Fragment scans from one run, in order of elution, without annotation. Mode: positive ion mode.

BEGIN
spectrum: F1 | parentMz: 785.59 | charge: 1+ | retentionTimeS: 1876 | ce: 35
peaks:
• ion at 767.26, 10000
• ion at 741.81, 7930
• ion at 687.52, 5762
• ion at 644.32, 9595
• ion at 610.94, 4758
• ion at 553.56, 9619
• ion at 503.47, 3494
• ion at 482.92, 3760
• ion at 348.77, 5322
• ion at 319.11, 3792
END

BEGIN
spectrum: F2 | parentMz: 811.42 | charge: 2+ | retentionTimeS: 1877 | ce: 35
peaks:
• ion at 1222.57, 569
• ion at 1165.52, 1407
• ion at 1164.59, 724
• ion at 1066.46, 556
• ion at 788.30, 1718
• ion at 736.91, 10000
• ion at 722.76, 1046
• ion at 680.93, 1807
• ion at 680.19, 3833
• ion at 666.28, 1158
END

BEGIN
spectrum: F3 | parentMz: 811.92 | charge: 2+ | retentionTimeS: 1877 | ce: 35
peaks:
• ion at 1166.56, 1310
• ion at 1165.60, 1112
• ion at 794.17, 1376
• ion at 788.96, 2590
• ion at 737.50, 10000
• ion at 736.75, 3503
• ion at 723.46, 812
• ion at 681.01, 3979
• ion at 680.17, 1932
• ion at 667.03, 1290
END

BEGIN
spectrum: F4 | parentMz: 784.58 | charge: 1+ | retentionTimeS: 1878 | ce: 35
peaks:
• ion at 757.44, 2224
• ion at 752.48, 2426
• ion at 738.19, 5083
• ion at 718.90, 1914
• ion at 702.70, 6318
• ion at 639.89, 2136
• ion at 631.40, 4067
• ion at 520.47, 3208
• ion at 504.57, 2952
• ion at 502.28, 10000
END

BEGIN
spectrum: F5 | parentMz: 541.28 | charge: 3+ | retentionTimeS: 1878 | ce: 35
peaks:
• ion at 736.51, 10000
• ion at 680.01, 461
• ion at 582.71, 255
• ion at 525.70, 479
• ion at 509.67, 912
• ion at 497.72, 311
• ion at 491.32, 1204
• ion at 482.12, 200
END

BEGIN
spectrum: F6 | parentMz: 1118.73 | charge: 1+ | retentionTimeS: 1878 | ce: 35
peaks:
• ion at 1100.69, 10000
• ion at 980.63, 1987
• ion at 956.06, 2487
• ion at 872.16, 4255
• ion at 705.93, 984
END

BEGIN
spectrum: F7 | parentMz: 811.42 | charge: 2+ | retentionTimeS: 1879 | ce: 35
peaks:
• ion at 1165.53, 2200
• ion at 793.53, 900
• ion at 788.96, 1454
• ion at 788.32, 1421
• ion at 737.43, 3230
• ion at 736.79, 10000
• ion at 722.74, 1111
• ion at 681.06, 1744
• ion at 680.25, 5151
• ion at 666.24, 1720
END

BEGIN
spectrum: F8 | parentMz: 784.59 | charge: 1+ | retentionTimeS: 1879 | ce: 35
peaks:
• ion at 769.59, 2825
• ion at 752.99, 2539
• ion at 752.29, 2974
• ion at 741.42, 3323
• ion at 686.49, 2529
• ion at 644.97, 3889
• ion at 599.43, 3237
• ion at 520.50, 7271
• ion at 504.27, 10000
• ion at 502.21, 3083
END

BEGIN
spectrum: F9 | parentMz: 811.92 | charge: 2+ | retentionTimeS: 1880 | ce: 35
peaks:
• ion at 1166.51, 1460
• ion at 1165.55, 1004
• ion at 789.02, 2396
• ion at 737.97, 1917
• ion at 737.11, 10000
• ion at 723.52, 1619
• ion at 680.96, 4248
• ion at 680.19, 2009
• ion at 666.88, 858
• ion at 666.05, 979
END

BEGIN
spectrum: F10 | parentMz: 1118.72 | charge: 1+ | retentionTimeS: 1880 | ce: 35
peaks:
• ion at 1100.47, 7476
• ion at 1002.43, 4341
• ion at 956.25, 9951
• ion at 865.93, 5728
• ion at 818.43, 9614
• ion at 711.34, 10000
• ion at 558.10, 4519
END

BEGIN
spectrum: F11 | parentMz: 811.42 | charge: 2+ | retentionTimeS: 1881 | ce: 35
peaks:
• ion at 1165.54, 1855
• ion at 1164.49, 892
• ion at 794.07, 866
• ion at 788.60, 2252
• ion at 737.47, 3066
• ion at 736.78, 10000
• ion at 723.00, 1487
• ion at 680.97, 1401
• ion at 680.24, 5088
• ion at 666.24, 1659
END

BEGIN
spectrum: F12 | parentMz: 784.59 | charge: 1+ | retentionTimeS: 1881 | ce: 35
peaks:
• ion at 766.45, 10000
• ion at 714.87, 2167
• ion at 707.29, 2532
• ion at 682.48, 2144
• ion at 643.53, 9399
• ion at 596.42, 8809
• ion at 522.36, 4495
• ion at 520.42, 4543
• ion at 504.34, 4199
• ion at 502.42, 2238
END

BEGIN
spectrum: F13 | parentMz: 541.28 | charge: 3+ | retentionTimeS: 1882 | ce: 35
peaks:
• ion at 737.38, 257
• ion at 736.51, 10000
• ion at 680.06, 574
• ion at 582.91, 223
• ion at 525.66, 480
• ion at 509.66, 877
• ion at 497.88, 339
• ion at 491.35, 1240
END

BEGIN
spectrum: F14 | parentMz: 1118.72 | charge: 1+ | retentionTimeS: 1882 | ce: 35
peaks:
• ion at 1057.94, 3237
• ion at 956.22, 10000
• ion at 955.20, 4775
• ion at 944.72, 3779
• ion at 938.69, 8384
• ion at 919.27, 3228
• ion at 794.39, 9404
• ion at 699.50, 2318
• ion at 673.18, 3088
• ion at 486.24, 3418
END

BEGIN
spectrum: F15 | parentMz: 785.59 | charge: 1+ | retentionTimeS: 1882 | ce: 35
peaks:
• ion at 767.28, 10000
• ion at 670.83, 3521
• ion at 657.52, 8564
• ion at 643.45, 1329
• ion at 603.43, 1974
• ion at 553.23, 7061
• ion at 503.32, 1427
• ion at 482.36, 3398
• ion at 379.98, 1285
• ion at 308.03, 1903
END

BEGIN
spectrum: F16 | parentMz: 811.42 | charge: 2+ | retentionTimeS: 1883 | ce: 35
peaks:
• ion at 1222.55, 912
• ion at 1165.52, 1777
• ion at 1164.46, 927
• ion at 793.64, 810
• ion at 788.37, 1520
• ion at 737.53, 2817
• ion at 736.83, 10000
• ion at 722.97, 1456
• ion at 680.36, 6069
• ion at 666.43, 1470
END

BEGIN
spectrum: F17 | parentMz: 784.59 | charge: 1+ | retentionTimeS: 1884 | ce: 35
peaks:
• ion at 767.32, 4866
• ion at 752.10, 2817
• ion at 737.45, 1807
• ion at 706.50, 2108
• ion at 692.52, 1609
• ion at 611.73, 3398
• ion at 601.38, 3152
• ion at 520.47, 1819
• ion at 504.35, 10000
• ion at 472.73, 2214
END

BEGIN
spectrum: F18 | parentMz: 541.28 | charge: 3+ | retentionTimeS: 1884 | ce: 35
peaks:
• ion at 737.39, 349
• ion at 736.52, 10000
• ion at 680.42, 215
• ion at 679.80, 213
• ion at 525.77, 834
• ion at 509.70, 1057
• ion at 497.96, 377
• ion at 491.46, 1028
END

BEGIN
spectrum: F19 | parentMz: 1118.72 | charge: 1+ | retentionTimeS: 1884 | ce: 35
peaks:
• ion at 1028.63, 1035
• ion at 956.38, 10000
• ion at 818.48, 3352
• ion at 812.96, 1176
• ion at 800.74, 1028
• ion at 794.45, 8833
• ion at 793.83, 3184
• ion at 619.70, 828
• ion at 441.86, 1055
• ion at 349.97, 1666
END

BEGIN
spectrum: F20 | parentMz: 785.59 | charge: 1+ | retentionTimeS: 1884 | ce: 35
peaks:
• ion at 768.31, 5103
• ion at 696.69, 8301
• ion at 680.21, 4763
• ion at 522.29, 3809
• ion at 505.39, 5356
• ion at 504.54, 6431
• ion at 503.29, 10000
• ion at 429.16, 5845
• ion at 335.40, 8770
• ion at 312.20, 4282
END

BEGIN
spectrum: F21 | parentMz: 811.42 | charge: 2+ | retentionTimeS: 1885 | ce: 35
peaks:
• ion at 1165.50, 1782
• ion at 1164.59, 903
• ion at 1066.51, 802
• ion at 793.75, 1227
• ion at 788.53, 2399
• ion at 737.59, 2446
• ion at 736.80, 10000
• ion at 722.83, 1346
• ion at 680.35, 6797
• ion at 666.34, 1371
END

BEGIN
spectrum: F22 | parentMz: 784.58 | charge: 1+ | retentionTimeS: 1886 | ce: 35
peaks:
• ion at 767.33, 3357
• ion at 766.08, 3403
• ion at 679.31, 1853
• ion at 643.26, 3174
• ion at 599.59, 1727
• ion at 553.34, 3921
• ion at 548.83, 4700
• ion at 520.44, 5449
• ion at 504.41, 10000
• ion at 474.92, 1793
END

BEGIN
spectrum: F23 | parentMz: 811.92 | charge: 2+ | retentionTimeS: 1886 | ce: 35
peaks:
• ion at 1223.55, 1014
• ion at 1166.48, 1361
• ion at 788.95, 2186
• ion at 737.99, 2908
• ion at 737.34, 10000
• ion at 736.63, 3391
• ion at 723.14, 1367
• ion at 680.99, 5088
• ion at 680.21, 2374
• ion at 666.65, 2162
END

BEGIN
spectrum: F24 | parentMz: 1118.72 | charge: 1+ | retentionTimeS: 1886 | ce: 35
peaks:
• ion at 1064.16, 1895
• ion at 956.35, 10000
• ion at 955.60, 2625
• ion at 938.14, 1609
• ion at 920.37, 3052
• ion at 902.48, 1219
• ion at 867.09, 1337
• ion at 794.37, 9165
• ion at 793.00, 1444
• ion at 776.34, 2432
END

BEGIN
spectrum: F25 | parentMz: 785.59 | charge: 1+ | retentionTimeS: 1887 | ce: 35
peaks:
• ion at 772.23, 8315
• ion at 767.30, 9126
• ion at 765.07, 6113
• ion at 753.40, 6382
• ion at 682.01, 4446
• ion at 554.58, 10000
• ion at 505.49, 3655
• ion at 504.48, 4341
• ion at 398.30, 3926
• ion at 393.26, 5298
END

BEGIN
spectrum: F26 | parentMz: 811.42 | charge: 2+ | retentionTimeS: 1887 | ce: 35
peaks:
• ion at 1165.53, 1678
• ion at 1164.50, 1019
• ion at 793.95, 770
• ion at 788.63, 1683
• ion at 737.44, 2788
• ion at 736.71, 10000
• ion at 722.80, 1382
• ion at 681.01, 1390
• ion at 680.22, 4878
• ion at 666.51, 1418
END

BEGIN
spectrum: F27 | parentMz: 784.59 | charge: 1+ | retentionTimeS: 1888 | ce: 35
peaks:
• ion at 766.40, 7510
• ion at 714.32, 6924
• ion at 704.42, 5498
• ion at 693.30, 4065
• ion at 601.27, 10000
• ion at 599.59, 7485
• ion at 558.18, 3467
• ion at 502.38, 8540
• ion at 472.68, 7427
• ion at 337.25, 3657
END

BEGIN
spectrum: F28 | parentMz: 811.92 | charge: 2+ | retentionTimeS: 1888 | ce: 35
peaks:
• ion at 1166.50, 1664
• ion at 1165.56, 1649
• ion at 794.11, 1428
• ion at 788.96, 2847
• ion at 738.03, 2908
• ion at 737.38, 10000
• ion at 736.74, 4797
• ion at 723.57, 1843
• ion at 680.94, 5479
• ion at 680.19, 3281
END

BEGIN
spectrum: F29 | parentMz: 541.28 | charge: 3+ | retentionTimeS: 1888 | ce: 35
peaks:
• ion at 736.49, 10000
• ion at 680.04, 417
• ion at 525.65, 592
• ion at 509.71, 885
• ion at 497.68, 289
• ion at 491.32, 1169
END

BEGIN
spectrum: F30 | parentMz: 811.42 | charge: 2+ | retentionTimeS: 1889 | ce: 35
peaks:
• ion at 1165.52, 2317
• ion at 1066.46, 1024
• ion at 793.96, 1223
• ion at 788.50, 2471
• ion at 737.49, 3774
• ion at 736.77, 10000
• ion at 722.85, 1519
• ion at 680.94, 2017
• ion at 680.20, 5254
• ion at 666.23, 1434
END

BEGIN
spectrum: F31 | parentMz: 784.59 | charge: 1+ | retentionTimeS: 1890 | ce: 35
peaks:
• ion at 767.80, 2368
• ion at 752.10, 2881
• ion at 643.52, 5264
• ion at 599.47, 2058
• ion at 570.68, 1969
• ion at 553.29, 2815
• ion at 522.52, 7329
• ion at 520.32, 4600
• ion at 504.51, 10000
• ion at 502.48, 4050
END

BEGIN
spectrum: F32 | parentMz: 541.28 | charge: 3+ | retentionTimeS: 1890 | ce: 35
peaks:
• ion at 736.49, 10000
• ion at 680.03, 429
• ion at 525.66, 403
• ion at 509.62, 737
• ion at 497.73, 280
• ion at 491.28, 1243
END

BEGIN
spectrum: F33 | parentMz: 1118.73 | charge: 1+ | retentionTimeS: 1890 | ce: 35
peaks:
• ion at 1100.97, 1331
• ion at 1079.76, 812
• ion at 1057.57, 2664
• ion at 956.35, 10000
• ion at 902.15, 973
• ion at 866.59, 708
• ion at 806.41, 564
• ion at 794.54, 5400
• ion at 793.61, 2013
• ion at 654.49, 629
END

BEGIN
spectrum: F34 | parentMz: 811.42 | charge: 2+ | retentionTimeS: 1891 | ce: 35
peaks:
• ion at 1165.53, 1514
• ion at 1164.58, 1047
• ion at 793.59, 945
• ion at 788.32, 2224
• ion at 737.48, 3806
• ion at 736.74, 10000
• ion at 722.83, 1260
• ion at 680.94, 2157
• ion at 680.19, 4919
• ion at 666.43, 1273
END

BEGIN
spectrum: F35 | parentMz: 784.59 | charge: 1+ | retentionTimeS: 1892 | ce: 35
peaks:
• ion at 686.19, 7681
• ion at 643.36, 3218
• ion at 611.29, 2008
• ion at 549.22, 2539
• ion at 520.40, 3242
• ion at 504.56, 10000
• ion at 502.79, 4800
• ion at 502.18, 3369
• ion at 443.31, 2100
• ion at 294.04, 2383
END

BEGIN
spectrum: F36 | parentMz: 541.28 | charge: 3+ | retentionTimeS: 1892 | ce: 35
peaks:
• ion at 736.55, 10000
• ion at 680.08, 375
• ion at 525.68, 622
• ion at 509.94, 734
• ion at 498.04, 367
• ion at 491.39, 1357
• ion at 482.16, 263
END

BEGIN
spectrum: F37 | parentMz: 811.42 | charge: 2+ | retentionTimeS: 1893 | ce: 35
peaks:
• ion at 1222.53, 784
• ion at 1165.52, 1740
• ion at 1066.50, 786
• ion at 788.51, 1567
• ion at 737.14, 10000
• ion at 736.37, 958
• ion at 723.13, 1288
• ion at 681.06, 1094
• ion at 680.28, 4509
• ion at 666.21, 992
END

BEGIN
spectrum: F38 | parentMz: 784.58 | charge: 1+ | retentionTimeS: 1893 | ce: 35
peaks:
• ion at 770.82, 5732
• ion at 766.39, 6714
• ion at 668.28, 8081
• ion at 647.02, 4163
• ion at 611.46, 8530
• ion at 604.93, 5400
• ion at 554.14, 9180
• ion at 546.31, 4329
• ion at 504.38, 10000
• ion at 502.44, 6489
END

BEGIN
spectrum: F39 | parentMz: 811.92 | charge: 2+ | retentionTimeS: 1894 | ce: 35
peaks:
• ion at 1166.50, 1635
• ion at 1165.49, 1226
• ion at 794.06, 834
• ion at 789.00, 2571
• ion at 737.45, 10000
• ion at 736.60, 3523
• ion at 723.29, 1611
• ion at 680.94, 4275
• ion at 680.22, 2314
• ion at 666.72, 1757
END

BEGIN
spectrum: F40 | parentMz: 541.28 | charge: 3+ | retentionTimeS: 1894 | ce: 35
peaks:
• ion at 736.53, 10000
• ion at 680.13, 445
• ion at 582.88, 231
• ion at 525.58, 461
• ion at 509.72, 873
• ion at 497.94, 393
• ion at 491.32, 1285
END

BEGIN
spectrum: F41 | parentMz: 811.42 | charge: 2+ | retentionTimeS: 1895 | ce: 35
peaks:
• ion at 1222.55, 759
• ion at 1165.52, 1576
• ion at 1164.63, 1035
• ion at 788.34, 1871
• ion at 737.48, 3271
• ion at 736.76, 10000
• ion at 722.75, 1497
• ion at 681.02, 1863
• ion at 680.25, 4915
• ion at 666.21, 1443
END

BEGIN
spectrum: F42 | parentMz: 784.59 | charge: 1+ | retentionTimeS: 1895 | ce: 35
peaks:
• ion at 694.79, 6577
• ion at 643.37, 9917
• ion at 622.10, 6929
• ion at 599.42, 8696
• ion at 538.53, 5601
• ion at 522.63, 10000
• ion at 520.47, 8379
• ion at 504.22, 5630
• ion at 502.41, 8462
• ion at 387.07, 3501
END

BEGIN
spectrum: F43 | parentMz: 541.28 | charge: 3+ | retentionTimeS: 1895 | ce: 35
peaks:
• ion at 736.51, 10000
• ion at 680.46, 201
• ion at 679.84, 340
• ion at 582.78, 229
• ion at 525.64, 642
• ion at 509.68, 925
• ion at 497.90, 322
• ion at 491.34, 1252
END

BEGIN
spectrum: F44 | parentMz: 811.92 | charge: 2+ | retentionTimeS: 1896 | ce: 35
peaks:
• ion at 1166.51, 1787
• ion at 1165.51, 1422
• ion at 788.99, 3206
• ion at 738.04, 2158
• ion at 737.34, 10000
• ion at 736.68, 3340
• ion at 723.17, 1582
• ion at 680.81, 4207
• ion at 680.19, 2452
• ion at 666.90, 1445
END

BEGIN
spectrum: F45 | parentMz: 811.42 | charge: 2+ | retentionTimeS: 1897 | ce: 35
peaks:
• ion at 1165.54, 1560
• ion at 1164.63, 1066
• ion at 793.72, 1134
• ion at 788.53, 2249
• ion at 737.48, 3538
• ion at 736.76, 10000
• ion at 722.79, 1131
• ion at 681.05, 1621
• ion at 680.26, 5132
• ion at 666.39, 1365
END

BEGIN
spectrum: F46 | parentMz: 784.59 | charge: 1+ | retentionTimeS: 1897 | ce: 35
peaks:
• ion at 766.47, 5923
• ion at 702.39, 4609
• ion at 643.24, 2737
• ion at 622.21, 3196
• ion at 611.15, 4329
• ion at 520.37, 4973
• ion at 519.44, 2581
• ion at 504.37, 10000
• ion at 303.54, 3193
• ion at 251.18, 3540
END

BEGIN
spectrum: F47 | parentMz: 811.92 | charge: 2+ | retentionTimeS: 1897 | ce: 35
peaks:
• ion at 1166.51, 1763
• ion at 1165.52, 1343
• ion at 794.51, 1132
• ion at 788.99, 2417
• ion at 737.97, 2698
• ion at 737.25, 10000
• ion at 736.51, 1860
• ion at 723.32, 1125
• ion at 680.70, 5244
• ion at 666.84, 1021
END

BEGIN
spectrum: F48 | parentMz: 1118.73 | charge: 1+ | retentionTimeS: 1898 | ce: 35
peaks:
• ion at 1020.68, 7617
• ion at 1012.71, 1219
• ion at 956.18, 10000
• ion at 794.45, 2404
• ion at 572.91, 4556
END

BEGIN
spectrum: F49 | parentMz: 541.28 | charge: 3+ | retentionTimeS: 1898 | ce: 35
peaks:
• ion at 736.91, 6763
• ion at 736.28, 10000
• ion at 680.07, 790
• ion at 626.29, 256
• ion at 582.73, 366
• ion at 525.79, 797
• ion at 509.71, 1488
• ion at 497.69, 337
• ion at 491.37, 1986
• ion at 482.12, 241
END

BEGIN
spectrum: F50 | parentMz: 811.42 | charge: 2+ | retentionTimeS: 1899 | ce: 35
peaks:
• ion at 1222.54, 938
• ion at 1165.51, 2085
• ion at 793.70, 986
• ion at 788.67, 2407
• ion at 737.41, 2913
• ion at 736.78, 10000
• ion at 722.93, 1603
• ion at 680.96, 1660
• ion at 680.24, 5146
• ion at 666.17, 1418
END

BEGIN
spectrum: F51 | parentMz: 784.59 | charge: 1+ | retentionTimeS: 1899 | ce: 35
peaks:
• ion at 766.56, 7935
• ion at 752.05, 3181
• ion at 645.45, 2478
• ion at 643.23, 10000
• ion at 611.44, 2452
• ion at 599.20, 2703
• ion at 520.47, 6572
• ion at 504.33, 5156
• ion at 502.33, 6045
• ion at 479.35, 2434
END

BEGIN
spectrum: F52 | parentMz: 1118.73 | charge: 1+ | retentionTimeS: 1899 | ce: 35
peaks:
• ion at 1064.40, 3601
• ion at 909.55, 10000
• ion at 794.30, 3071
END

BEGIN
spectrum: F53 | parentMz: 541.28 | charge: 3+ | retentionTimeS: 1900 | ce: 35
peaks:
• ion at 737.43, 254
• ion at 736.51, 10000
• ion at 680.10, 613
• ion at 525.52, 590
• ion at 509.64, 908
• ion at 497.93, 341
• ion at 491.41, 1230
END

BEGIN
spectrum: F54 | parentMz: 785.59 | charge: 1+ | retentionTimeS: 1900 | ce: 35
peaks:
• ion at 753.39, 5249
• ion at 739.66, 5254
• ion at 734.22, 1688
• ion at 644.32, 6636
• ion at 553.97, 5107
• ion at 523.26, 2888
• ion at 520.47, 2087
• ion at 505.26, 10000
• ion at 504.41, 2617
• ion at 397.43, 3386
END

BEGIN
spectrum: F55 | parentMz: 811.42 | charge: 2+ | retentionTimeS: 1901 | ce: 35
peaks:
• ion at 1222.57, 574
• ion at 1165.53, 1648
• ion at 1164.64, 763
• ion at 794.04, 711
• ion at 788.52, 1886
• ion at 736.90, 10000
• ion at 722.78, 1095
• ion at 681.04, 1486
• ion at 680.25, 4380
• ion at 666.11, 1018
END

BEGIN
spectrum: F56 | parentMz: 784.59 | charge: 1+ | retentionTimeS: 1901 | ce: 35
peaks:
• ion at 752.17, 3147
• ion at 643.03, 3218
• ion at 601.50, 2734
• ion at 589.34, 1929
• ion at 553.36, 3762
• ion at 520.45, 4990
• ion at 504.46, 10000
• ion at 502.41, 9014
• ion at 419.05, 1853
• ion at 415.25, 1630
END

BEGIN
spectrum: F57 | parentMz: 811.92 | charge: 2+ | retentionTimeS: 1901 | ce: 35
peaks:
• ion at 1166.46, 2040
• ion at 1165.55, 1171
• ion at 794.18, 1925
• ion at 788.98, 3589
• ion at 737.59, 10000
• ion at 736.91, 7544
• ion at 723.43, 2063
• ion at 681.03, 4006
• ion at 680.37, 3940
• ion at 666.94, 1364
END

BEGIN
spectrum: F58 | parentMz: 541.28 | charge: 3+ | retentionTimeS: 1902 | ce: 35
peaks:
• ion at 737.42, 237
• ion at 736.52, 10000
• ion at 679.98, 506
• ion at 525.62, 555
• ion at 509.67, 894
• ion at 497.71, 251
• ion at 491.29, 1429
END

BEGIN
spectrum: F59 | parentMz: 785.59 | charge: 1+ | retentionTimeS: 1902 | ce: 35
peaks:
• ion at 767.46, 5151
• ion at 723.66, 4016
• ion at 644.43, 5005
• ion at 602.55, 2783
• ion at 553.72, 7104
• ion at 522.40, 10000
• ion at 520.32, 2212
• ion at 504.19, 2856
• ion at 415.47, 2585
• ion at 310.46, 2318
END

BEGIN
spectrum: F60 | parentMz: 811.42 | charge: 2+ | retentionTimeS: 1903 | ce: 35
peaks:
• ion at 1166.48, 621
• ion at 1165.48, 1671
• ion at 1066.47, 631
• ion at 793.74, 901
• ion at 788.51, 1930
• ion at 736.91, 10000
• ion at 722.82, 923
• ion at 680.91, 1503
• ion at 680.20, 3999
• ion at 666.28, 1589
END

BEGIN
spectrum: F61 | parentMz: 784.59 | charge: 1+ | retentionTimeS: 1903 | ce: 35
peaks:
• ion at 766.45, 3000
• ion at 643.46, 6597
• ion at 611.26, 2961
• ion at 603.35, 2167
• ion at 601.73, 2233
• ion at 522.50, 3401
• ion at 520.48, 10000
• ion at 504.31, 7593
• ion at 502.44, 6079
• ion at 456.28, 3076
END

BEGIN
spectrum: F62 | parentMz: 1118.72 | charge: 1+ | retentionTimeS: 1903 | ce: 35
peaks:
• ion at 1053.91, 4612
• ion at 956.26, 3186
• ion at 902.39, 2969
• ion at 610.51, 10000
• ion at 485.37, 5840
END

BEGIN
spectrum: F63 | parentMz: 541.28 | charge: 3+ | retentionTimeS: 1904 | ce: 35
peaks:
• ion at 736.59, 10000
• ion at 680.07, 365
• ion at 525.51, 594
• ion at 509.69, 731
• ion at 497.97, 343
• ion at 491.37, 1277
END

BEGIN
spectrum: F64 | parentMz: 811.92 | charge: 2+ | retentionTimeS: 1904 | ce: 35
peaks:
• ion at 1223.49, 1315
• ion at 1166.53, 1733
• ion at 1165.63, 1919
• ion at 794.03, 1688
• ion at 789.02, 3191
• ion at 737.55, 10000
• ion at 736.92, 7441
• ion at 723.26, 1432
• ion at 680.86, 3777
• ion at 680.25, 2781
END

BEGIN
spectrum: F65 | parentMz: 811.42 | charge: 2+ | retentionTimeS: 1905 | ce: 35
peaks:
• ion at 1222.56, 1068
• ion at 1165.53, 1761
• ion at 1164.48, 912
• ion at 788.43, 2275
• ion at 737.51, 2676
• ion at 736.75, 10000
• ion at 722.75, 1306
• ion at 680.96, 1979
• ion at 680.18, 5356
• ion at 666.21, 1353
END

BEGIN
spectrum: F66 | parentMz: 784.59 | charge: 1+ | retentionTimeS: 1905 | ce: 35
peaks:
• ion at 643.71, 1941
• ion at 642.49, 1346
• ion at 604.34, 1143
• ion at 554.56, 1396
• ion at 522.53, 1175
• ion at 521.28, 1136
• ion at 520.29, 2520
• ion at 504.45, 10000
• ion at 502.47, 5127
• ion at 277.11, 1130
END

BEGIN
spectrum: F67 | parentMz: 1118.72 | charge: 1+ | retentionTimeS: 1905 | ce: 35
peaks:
• ion at 1109.13, 9478
• ion at 1098.62, 4736
• ion at 1084.70, 4021
• ion at 1070.23, 5923
• ion at 966.22, 3772
• ion at 860.54, 2028
• ion at 791.06, 3350
• ion at 773.29, 2505
• ion at 646.15, 10000
• ion at 610.29, 2588
END

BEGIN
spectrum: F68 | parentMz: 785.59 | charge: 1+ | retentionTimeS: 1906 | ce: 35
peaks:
• ion at 764.96, 7861
• ion at 763.07, 8467
• ion at 734.57, 8154
• ion at 717.82, 2693
• ion at 681.29, 2888
• ion at 605.55, 3276
• ion at 523.48, 2842
• ion at 521.28, 10000
• ion at 520.51, 2888
• ion at 502.81, 9858
END

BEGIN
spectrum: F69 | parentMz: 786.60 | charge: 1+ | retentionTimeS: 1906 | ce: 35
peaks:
• ion at 768.29, 10000
• ion at 743.79, 2971
• ion at 709.61, 4214
• ion at 605.93, 2979
• ion at 601.22, 7095
• ion at 579.73, 9780
• ion at 506.43, 5020
• ion at 291.53, 3403
• ion at 288.38, 3467
• ion at 262.01, 4253
END

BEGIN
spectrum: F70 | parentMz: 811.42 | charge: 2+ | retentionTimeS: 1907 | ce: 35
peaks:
• ion at 1165.53, 1792
• ion at 1164.50, 847
• ion at 793.63, 870
• ion at 788.48, 2073
• ion at 737.48, 3210
• ion at 736.74, 10000
• ion at 722.79, 1562
• ion at 680.98, 1415
• ion at 680.20, 5254
• ion at 666.27, 1663
END

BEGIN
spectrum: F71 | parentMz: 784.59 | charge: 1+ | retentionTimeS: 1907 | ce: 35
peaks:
• ion at 752.20, 2805
• ion at 726.96, 2595
• ion at 643.38, 5552
• ion at 622.51, 4114
• ion at 611.36, 3835
• ion at 599.45, 3569
• ion at 522.36, 6650
• ion at 520.31, 10000
• ion at 504.21, 6924
• ion at 502.37, 4844
END

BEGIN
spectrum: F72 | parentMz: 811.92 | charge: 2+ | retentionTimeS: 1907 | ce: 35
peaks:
• ion at 1166.51, 1798
• ion at 1165.58, 1425
• ion at 794.47, 1477
• ion at 788.83, 2610
• ion at 737.55, 10000
• ion at 736.92, 5928
• ion at 723.42, 1456
• ion at 681.03, 5146
• ion at 680.24, 3064
• ion at 666.72, 1727
END

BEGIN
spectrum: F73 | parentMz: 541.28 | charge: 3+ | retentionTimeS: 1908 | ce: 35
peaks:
• ion at 736.56, 10000
• ion at 680.07, 415
• ion at 525.68, 480
• ion at 509.68, 922
• ion at 497.93, 399
• ion at 491.38, 1339
END

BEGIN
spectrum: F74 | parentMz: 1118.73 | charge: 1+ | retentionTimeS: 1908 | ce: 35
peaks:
• ion at 1118.56, 10000
• ion at 1100.46, 7798
END

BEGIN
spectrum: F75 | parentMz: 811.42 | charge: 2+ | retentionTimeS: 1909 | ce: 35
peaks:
• ion at 1222.51, 634
• ion at 1166.56, 586
• ion at 1165.51, 1735
• ion at 793.72, 1028
• ion at 788.49, 1604
• ion at 736.94, 10000
• ion at 722.79, 947
• ion at 680.97, 1135
• ion at 680.24, 3970
• ion at 666.24, 914
END

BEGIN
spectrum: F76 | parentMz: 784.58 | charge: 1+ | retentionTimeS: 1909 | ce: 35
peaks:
• ion at 766.17, 1816
• ion at 756.35, 1892
• ion at 728.32, 1578
• ion at 643.53, 8345
• ion at 599.28, 2262
• ion at 548.22, 4155
• ion at 522.55, 3579
• ion at 520.42, 2710
• ion at 504.28, 5835
• ion at 502.34, 10000
END

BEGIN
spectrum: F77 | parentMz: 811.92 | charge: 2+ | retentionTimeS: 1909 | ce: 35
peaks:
• ion at 1166.54, 1621
• ion at 1165.56, 1199
• ion at 794.51, 1004
• ion at 788.75, 2058
• ion at 737.47, 10000
• ion at 736.67, 3337
• ion at 723.22, 1748
• ion at 681.45, 1156
• ion at 680.72, 4888
• ion at 679.94, 1350
END

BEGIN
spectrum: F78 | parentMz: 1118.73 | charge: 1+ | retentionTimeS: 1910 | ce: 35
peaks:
• ion at 927.46, 6606
• ion at 794.30, 6934
• ion at 776.51, 8223
• ion at 728.21, 3782
• ion at 598.03, 10000
END

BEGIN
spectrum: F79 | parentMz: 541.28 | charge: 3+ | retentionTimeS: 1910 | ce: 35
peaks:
• ion at 736.54, 10000
• ion at 679.82, 345
• ion at 582.91, 269
• ion at 525.65, 640
• ion at 509.70, 843
• ion at 497.76, 273
• ion at 491.35, 1384
END

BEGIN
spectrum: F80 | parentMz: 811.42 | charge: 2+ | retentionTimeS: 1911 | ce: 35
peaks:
• ion at 1165.54, 1567
• ion at 1066.46, 865
• ion at 793.66, 1047
• ion at 788.35, 1890
• ion at 737.47, 3394
• ion at 736.77, 10000
• ion at 722.76, 1279
• ion at 680.45, 5630
• ion at 679.84, 1364
• ion at 666.25, 1388
END

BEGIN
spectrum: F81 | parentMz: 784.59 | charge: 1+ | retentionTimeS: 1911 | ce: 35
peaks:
• ion at 740.86, 3308
• ion at 725.29, 2358
• ion at 672.82, 2424
• ion at 643.31, 4634
• ion at 601.55, 4167
• ion at 544.15, 2620
• ion at 520.29, 2637
• ion at 504.42, 10000
• ion at 502.41, 6621
• ion at 395.66, 2068
END

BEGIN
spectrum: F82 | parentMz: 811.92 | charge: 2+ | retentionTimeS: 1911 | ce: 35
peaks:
• ion at 1166.54, 1675
• ion at 1165.49, 1132
• ion at 794.11, 1312
• ion at 789.00, 2272
• ion at 737.97, 2291
• ion at 737.18, 10000
• ion at 723.44, 880
• ion at 681.02, 3264
• ion at 680.37, 3052
• ion at 666.92, 735
END

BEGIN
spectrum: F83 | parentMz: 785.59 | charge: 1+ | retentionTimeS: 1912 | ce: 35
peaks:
• ion at 752.41, 10000
• ion at 696.41, 2871
• ion at 655.48, 8892
• ion at 600.27, 4639
• ion at 599.04, 3315
• ion at 553.32, 7891
• ion at 522.01, 2666
• ion at 509.35, 2590
• ion at 504.27, 9141
• ion at 478.98, 4006
END

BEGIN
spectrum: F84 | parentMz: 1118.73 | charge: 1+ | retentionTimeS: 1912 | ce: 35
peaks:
• ion at 938.11, 10000
• ion at 485.21, 4634
• ion at 440.45, 1508
END

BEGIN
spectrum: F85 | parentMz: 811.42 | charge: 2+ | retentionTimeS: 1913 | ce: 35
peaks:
• ion at 1222.53, 685
• ion at 1165.47, 1582
• ion at 1164.47, 595
• ion at 1066.43, 700
• ion at 793.79, 717
• ion at 788.56, 1552
• ion at 736.97, 10000
• ion at 723.01, 1417
• ion at 680.41, 4619
• ion at 666.15, 1013
END

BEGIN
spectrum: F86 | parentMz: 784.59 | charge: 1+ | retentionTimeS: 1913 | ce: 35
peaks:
• ion at 779.48, 3049
• ion at 766.40, 4797
• ion at 668.67, 2830
• ion at 643.63, 9165
• ion at 553.26, 6797
• ion at 522.21, 5078
• ion at 520.28, 3301
• ion at 504.38, 10000
• ion at 502.35, 5327
• ion at 398.25, 4021
END

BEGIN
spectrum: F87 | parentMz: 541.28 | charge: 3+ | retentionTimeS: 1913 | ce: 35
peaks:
• ion at 737.46, 258
• ion at 736.53, 10000
• ion at 680.08, 513
• ion at 582.82, 218
• ion at 525.69, 713
• ion at 509.76, 1114
• ion at 497.75, 244
• ion at 491.35, 1349
END

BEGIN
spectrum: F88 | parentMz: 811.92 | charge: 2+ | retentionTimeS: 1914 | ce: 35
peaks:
• ion at 1166.57, 2277
• ion at 1165.61, 1682
• ion at 788.80, 2510
• ion at 737.93, 2737
• ion at 737.32, 10000
• ion at 736.65, 4756
• ion at 723.30, 1389
• ion at 680.97, 5942
• ion at 680.19, 3408
• ion at 666.73, 1775
END

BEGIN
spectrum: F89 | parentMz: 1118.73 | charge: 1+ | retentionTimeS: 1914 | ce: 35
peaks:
• ion at 1082.18, 10000
• ion at 956.30, 9277
• ion at 938.52, 5596
• ion at 892.72, 2185
• ion at 873.28, 3101
• ion at 827.56, 3582
• ion at 795.31, 6504
• ion at 696.42, 2725
END

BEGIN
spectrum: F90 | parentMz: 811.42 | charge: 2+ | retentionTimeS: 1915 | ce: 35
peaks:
• ion at 1222.57, 835
• ion at 1165.48, 1693
• ion at 1164.43, 914
• ion at 794.03, 834
• ion at 788.43, 2255
• ion at 737.47, 3269
• ion at 736.78, 10000
• ion at 722.86, 1052
• ion at 680.34, 5586
• ion at 666.24, 1770
END

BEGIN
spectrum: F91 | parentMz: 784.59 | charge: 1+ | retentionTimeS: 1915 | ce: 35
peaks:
• ion at 766.40, 2632
• ion at 764.75, 5967
• ion at 710.70, 4385
• ion at 643.59, 6006
• ion at 611.40, 3970
• ion at 601.32, 4524
• ion at 522.63, 3076
• ion at 520.39, 10000
• ion at 504.45, 4272
• ion at 502.42, 3142
END

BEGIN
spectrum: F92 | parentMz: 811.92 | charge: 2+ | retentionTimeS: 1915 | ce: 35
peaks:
• ion at 1166.52, 1481
• ion at 1165.63, 1445
• ion at 794.03, 1224
• ion at 788.99, 2172
• ion at 737.46, 10000
• ion at 736.61, 3201
• ion at 723.24, 1709
• ion at 680.92, 4634
• ion at 680.14, 2288
• ion at 666.97, 915
END

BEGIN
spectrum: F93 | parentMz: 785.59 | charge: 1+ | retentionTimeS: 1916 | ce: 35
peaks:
• ion at 739.15, 3740
• ion at 644.53, 10000
• ion at 602.52, 4263
• ion at 592.74, 6772
• ion at 585.43, 2742
• ion at 522.44, 6396
• ion at 521.63, 3699
• ion at 520.28, 6982
• ion at 503.42, 3503
• ion at 502.33, 2612
END

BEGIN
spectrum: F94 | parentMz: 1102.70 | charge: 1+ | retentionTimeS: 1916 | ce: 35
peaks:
• ion at 1084.57, 4575
• ion at 1044.48, 3557
• ion at 892.29, 1581
• ion at 666.30, 9819
• ion at 665.32, 10000
• ion at 648.31, 2253
• ion at 647.39, 2111
• ion at 608.40, 1472
• ion at 486.25, 2168
• ion at 485.23, 2251
END

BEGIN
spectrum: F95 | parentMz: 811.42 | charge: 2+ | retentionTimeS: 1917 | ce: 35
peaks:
• ion at 1165.48, 1732
• ion at 1066.45, 811
• ion at 793.65, 1281
• ion at 788.61, 2051
• ion at 736.99, 10000
• ion at 736.35, 806
• ion at 722.97, 1838
• ion at 680.49, 4919
• ion at 679.79, 1033
• ion at 666.51, 1157
END

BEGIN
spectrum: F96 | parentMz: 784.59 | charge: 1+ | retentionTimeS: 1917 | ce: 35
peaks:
• ion at 672.37, 3391
• ion at 643.63, 4268
• ion at 622.57, 2993
• ion at 611.04, 3472
• ion at 601.37, 7417
• ion at 559.77, 2378
• ion at 522.32, 5640
• ion at 520.38, 4148
• ion at 504.26, 10000
• ion at 502.47, 2756
END

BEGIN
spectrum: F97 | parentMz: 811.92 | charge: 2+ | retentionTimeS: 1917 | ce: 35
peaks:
• ion at 1166.47, 2218
• ion at 794.10, 2051
• ion at 788.99, 3540
• ion at 738.08, 2664
• ion at 737.42, 10000
• ion at 736.76, 5991
• ion at 723.34, 1667
• ion at 680.92, 5918
• ion at 680.18, 3191
• ion at 666.99, 1865
END

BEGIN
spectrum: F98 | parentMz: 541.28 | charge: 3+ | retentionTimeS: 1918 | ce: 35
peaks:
• ion at 737.39, 217
• ion at 736.50, 10000
• ion at 679.83, 243
• ion at 525.60, 492
• ion at 509.69, 1008
• ion at 497.88, 396
• ion at 491.33, 1321
END

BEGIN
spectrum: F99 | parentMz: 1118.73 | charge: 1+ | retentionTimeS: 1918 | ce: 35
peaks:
• ion at 1043.45, 2328
• ion at 940.57, 1721
• ion at 882.69, 3923
• ion at 862.62, 10000
• ion at 826.18, 5244
• ion at 794.45, 2297
• ion at 719.61, 4226
• ion at 705.51, 5137
• ion at 681.41, 9028
END

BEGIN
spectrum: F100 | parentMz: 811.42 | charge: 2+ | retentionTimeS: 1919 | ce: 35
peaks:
• ion at 1165.49, 2031
• ion at 1164.57, 882
• ion at 1066.43, 878
• ion at 793.61, 1136
• ion at 788.51, 2314
• ion at 737.12, 10000
• ion at 736.49, 3721
• ion at 722.94, 1937
• ion at 680.39, 6782
• ion at 666.22, 1080
END

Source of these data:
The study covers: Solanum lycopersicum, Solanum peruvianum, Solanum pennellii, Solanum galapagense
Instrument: LTQ-FT (Thermo Fisher Scientific)
This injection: cultivar: Furikoma; organism: Solanum lycopersicum; tissue: fruit
Study: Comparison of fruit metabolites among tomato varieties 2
